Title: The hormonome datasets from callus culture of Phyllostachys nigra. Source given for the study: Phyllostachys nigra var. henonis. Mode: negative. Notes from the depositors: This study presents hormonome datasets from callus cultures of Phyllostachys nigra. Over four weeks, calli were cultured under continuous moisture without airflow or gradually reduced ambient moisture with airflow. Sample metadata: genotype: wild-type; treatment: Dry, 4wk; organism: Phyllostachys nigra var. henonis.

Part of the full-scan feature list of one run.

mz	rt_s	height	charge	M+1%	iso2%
214.063	1019	1.3e3	-	-	-
209.155	1019	1.4e3	-	-	-
214.003	1019	1.7e3	-	-	-
331.131	1021	2.9e3	-	-	-
331.071	1022	3.5e3	-	-	-
333.183	1023	4.5e3	-	-	-
333.111	1025	1.6e3	-	-	-
331.083	1025	1.5e3	-	-	-
331.204	1026	2.2e3	-	-	-
333.147	1026	3.5e3	-	-	-
333.219	1026	1.7e3	-	-	-
333.100	1029	1.5e3	-	-	-
331.141	1030	1.2e4	-	-	-
331.167	1031	3.9e3	-	-	-
333.100	1033	1.5e3	-	-	-
333.256	1034	1.9e3	-	-	-
331.120	1034	1.0e4	-	-	-
331.192	1034	1.5e3	-	-	-
333.219	1035	1.8e3	-	-	-
333.111	1036	2.4e3	-	-	-
331.249	1036	6.2e4	-	-	-
331.193	1040	1.3e3	-	-	-
333.229	1040	3.7e3	-	-	-
333.208	1047	1.6e3	-	-	-
331.213	1047	6.0e4	-	-	-
333.031	1047	5.8e3	-	-	-
333.245	1049	2.5e4	-	-	-
331.240	1049	3.3e6	-	-	-
333.219	1051	1.6e3	-	-	-
331.193	1053	7.8e3	-	-	-
331.167	1053	6.0e3	-	-	-
333.192	1053	1.5e4	-	-	-
333.120	1053	4.2e3	-	-	-
333.156	1054	8.7e3	-	-	-
333.084	1055	1.7e3	-	-	-
333.100	1056	1.6e3	-	-	-
333.147	1057	5.7e3	-	-	-
333.100	1058	1.7e3	-	-	-
331.131	1059	2.4e3	-	-	-
331.223	1060	8.4e3	-	-	-
331.256	1061	8.7e3	-	-	-
331.205	1061	2.0e3	-	-	-
331.266	1070	2.0e3	-	-	-
333.229	1071	1.7e3	-	-	-
333.111	1071	1.7e3	-	-	-
331.167	1072	1.1e4	-	-	-
331.000	1072	1.4e4	-	-	-
331.177	1073	7.8e4	-	-	-
333.219	1073	1.6e3	-	-	-
331.070	1076	2.0e3	-	-	-
333.152	1078	5.6e3	-	-	-
331.095	1078	1.7e3	-	-	-
333.168	1079	1.9e6	-	-	-
331.104	1080	5.1e3	-	-	-
331.192	1081	2.0e3	-	-	-
330.983	1081	1.9e3	-	-	-
333.119	1083	4.0e3	-	-	-
331.192	1083	2.2e3	-	-	-
331.204	1087	1.9e3	-	-	-
331.131	1089	1.5e3	-	-	-
333.255	1091	1.5e3	-	-	-
331.249	1091	5.1e4	-	-	-
333.075	1094	3.0e3	-	-	-
331.204	1095	1.6e3	-	-	-
333.182	1096	1.7e3	-	-	-
331.119	1097	5.2e3	-	-	-
333.208	1098	2.6e3	-	-	-
331.131	1098	1.9e3	-	-	-
333.111	1099	1.8e3	-	-	-
331.155	1099	1.3e4	-	-	-
333.229	1103	4.8e3	-	-	-
333.156	1105	6.9e3	-	-	-
331.204	1105	2.5e3	-	-	-
333.208	1106	2.1e3	-	-	-
333.182	1106	1.7e3	-	-	-
331.192	1107	2.0e3	-	-	-
328.249	1113	1.4e3	-	-	-
328.104	1114	1.6e3	-	-	-
328.157	1114	1.7e3	-	-	-
322.115	1116	1.4e3	-	-	-
328.177	1119	1.1e4	-	-	-
328.149	1119	2.3e3	-	-	-
322.187	1119	1.0e3	-	-	-
328.088	1121	1.3e3	-	-	-
328.248	1123	1.3e3	-	-	-
322.138	1124	1.2e3	-	-	-
322.094	1125	1.7e3	-	-	-
328.139	1128	6.7e3	-	-	-
328.119	1128	2.3e3	-	-	-
328.223	1130	5.5e5	-	-	-
322.115	1133	1.6e3	-	-	-
322.188	1136	1.5e3	-	-	-
328.149	1138	2.4e3	-	-	-
322.203	1141	3.4e4	-	-	-
322.094	1143	2.3e3	-	-	-
328.158	1143	2.2e3	-	-	-
328.149	1144	2.2e3	-	-	-
322.115	1144	1.9e3	-	-	-
328.249	1146	2.2e3	-	-	-
322.130	1146	4.2e4	-	-	-
328.120	1149	2.8e3	-	-	-
322.094	1150	2.5e3	-	-	-
328.149	1155	2.2e3	-	-	-
322.175	1158	1.1e4	-	-	-
328.119	1158	2.3e3	-	-	-
328.148	1159	1.6e3	-	-	-
322.212	1161	1.7e3	-	-	-
328.168	1163	1.5e3	-	-	-
328.177	1164	4.4e3	-	-	-
322.130	1168	1.1e5	-	-	-
322.150	1170	2.0e3	-	-	-
322.166	1171	1.5e4	-	-	-
322.107	1171	3.8e3	-	-	-
328.223	1172	4.3e6	-	-	-
328.294	1174	6.5e3	-	-	-
322.203	1176	3.0e4	-	-	-
328.149	1179	3.9e3	-	-	-
328.178	1180	2.3e3	-	-	-
328.249	1181	3.8e3	-	-	-
328.120	1181	2.5e3	-	-	-
322.139	1181	1.2e3	-	-	-
322.212	1184	1.7e3	-	-	-
322.115	1184	1.5e3	-	-	-
322.094	1186	1.8e3	-	-	-
328.177	1187	3.3e3	-	-	-
328.249	1188	3.4e3	-	-	-
328.120	1195	1.9e3	-	-	-
322.094	1195	1.5e3	-	-	-
322.212	1196	3.1e3	-	-	-
328.158	1196	1.8e3	-	-	-
328.149	1202	3.4e3	-	-	-
322.136	1202	2.0e4	-	-	-
322.151	1204	1.5e3	-	-	-
322.187	1216	1.2e3	-	-	-
322.115	1218	1.1e3	-	-	-
328.156	1221	2.0e3	-	-	-
328.104	1221	1.4e3	-	-	-
322.094	1224	1.3e3	-	-	-
322.115	1227	1.4e3	-	-	-
